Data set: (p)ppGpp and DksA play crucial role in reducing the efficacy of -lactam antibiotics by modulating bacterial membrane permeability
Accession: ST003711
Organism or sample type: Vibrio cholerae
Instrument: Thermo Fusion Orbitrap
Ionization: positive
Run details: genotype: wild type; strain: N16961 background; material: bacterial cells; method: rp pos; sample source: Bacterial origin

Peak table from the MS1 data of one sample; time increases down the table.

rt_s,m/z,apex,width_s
225,93.0547,5.8e3,11
227,104.9635,4.1e4,398
227,346.0548,2.3e4,23
227,140.0319,2.3e4,30
227,193.0287,1.4e4,354
227,164.1362,7.3e3,21
227,272.2301,6.7e3,23
229,141.0546,7.1e3,39
229,133.9661,7.1e3,76
229,191.1794,6.5e3,32
229,278.1832,6.4e3,28
232,297.2287,2.6e4,9
232,334.1609,2.3e4,5
232,314.0911,2.0e4,11
232,149.1179,1.9e4,9
232,255.1955,8.2e3,44
234,171.0628,3.5e4,9
234,131.0703,1.5e4,62
234,125.0710,6.3e3,30
236,466.1127,2.5e4,12
236,526.6411,2.4e4,12
236,118.0500,1.6e4,170
236,208.0029,7.1e3,14
238,290.1711,2.4e4,9
238,72.0446,2.0e4,327
238,165.0244,6.0e3,14
239,176.0554,1.2e4,42
239,203.1067,7.7e3,39
239,285.2425,6.3e3,11
241,387.1221,3.9e4,9
241,180.1019,1.4e4,16
243,276.1191,3.2e4,14
243,141.0910,2.5e4,11
243,218.1832,8.1e3,28
243,235.1904,7.4e3,19
243,316.1332,6.2e3,12
243,119.0703,5.9e3,14
245,198.0373,1.8e4,23
245,120.9807,1.6e4,7
245,328.1504,1.4e4,11
